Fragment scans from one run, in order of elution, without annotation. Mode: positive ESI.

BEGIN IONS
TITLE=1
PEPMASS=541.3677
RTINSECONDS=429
89.0594 34
107.0829 18
133.0864 29
133.1107 23
196.0856 19
283.1941 16
283.2644 143
284.2621 23
287.1496 18
311.2878 53
333.1915 16
351.2662 21
395.2759 20
432.8597 17
449.4753 31
456.2304 25
458.3686 18
516.9935 17
523.4089 29
525.4297 17
528.9977 17
541.3710 999
END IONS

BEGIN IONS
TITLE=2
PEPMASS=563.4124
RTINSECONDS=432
85.0984 203
111.1179 215
135.1163 189
177.1102 239
178.1118 408
261.0695 193
281.2448 999
282.2480 374
283.1689 233
283.2569 227
295.2585 571
299.1470 231
311.1870 217
312.2997 215
321.1260 237
329.1987 197
332.2197 249
469.2783 203
497.3203 277
560.2955 476
561.2821 719
561.3844 352
END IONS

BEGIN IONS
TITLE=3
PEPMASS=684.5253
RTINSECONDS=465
133.0839 120
145.0854 57
177.1152 34
215.1290 54
223.8989 51
229.1417 49
251.1475 36
254.1379 63
270.0255 48
283.1701 33
297.2806 191
311.2936 999
312.2961 162
313.3073 32
404.7867 36
449.3441 41
544.8610 32
622.3629 46
667.4999 461
668.5064 150
669.4951 45
684.5187 261
END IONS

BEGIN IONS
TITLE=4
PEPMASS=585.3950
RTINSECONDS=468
140.0317 97
160.0957 97
199.1660 154
219.1258 118
225.1060 108
277.1938 100
283.2531 145
291.1203 115
298.2803 117
299.0585 99
312.2547 96
315.2311 115
350.8269 112
470.2900 100
523.2272 96
550.4835 100
551.4889 97
552.0054 108
569.5057 97
583.3746 413
583.8625 132
585.3991 999
END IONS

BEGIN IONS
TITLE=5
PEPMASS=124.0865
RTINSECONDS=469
83.0631 38
124.0861 999
END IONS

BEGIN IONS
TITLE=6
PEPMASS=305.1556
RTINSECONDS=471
195.8711 47
221.8731 103
242.9737 11
253.9139 94
264.9682 43
305.1576 999
END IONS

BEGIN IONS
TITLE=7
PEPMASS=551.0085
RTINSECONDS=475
117.9633 393
197.2218 295
309.2695 377
311.2977 617
312.3026 370
314.8535 323
324.8452 299
333.0545 244
340.8667 228
382.8412 216
385.2414 275
419.9984 283
457.9522 240
511.2511 283
511.7464 311
527.9929 527
528.9955 315
536.9982 283
537.9930 999
538.5031 578
545.9506 248
548.8676 271
END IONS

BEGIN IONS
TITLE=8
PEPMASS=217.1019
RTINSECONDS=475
215.8209 43
216.1254 200
217.1056 999
END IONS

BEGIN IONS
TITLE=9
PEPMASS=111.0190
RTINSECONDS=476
84.0543 494
88.0061 660
92.9509 411
100.0135 999
102.0088 144
END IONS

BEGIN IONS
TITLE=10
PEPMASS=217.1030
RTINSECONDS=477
169.9513 210
217.1050 999
END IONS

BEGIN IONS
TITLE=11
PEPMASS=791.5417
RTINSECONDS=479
157.0874 45
161.1162 74
228.2207 45
283.2659 118
284.2693 43
311.2951 108
328.9987 49
377.2228 42
381.3664 41
385.7982 36
475.2404 42
525.8471 52
595.3217 39
608.3529 51
656.5743 51
662.7151 40
727.7136 37
761.5189 52
762.5126 49
762.6124 52
789.5700 65
791.5485 999
END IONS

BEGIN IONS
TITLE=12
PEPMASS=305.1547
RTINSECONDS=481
80.9478 137
107.9640 67
260.8892 121
303.1365 92
305.1574 999
END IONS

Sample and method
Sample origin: Homo sapiens
Acquired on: maXis
Method: C18 reverse phase, ESI positive, maXis
Extract: ethanol-water 1:1
Material: facial skin swab
Clinical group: healthy
Project: Shiseido skin samples
MassIVE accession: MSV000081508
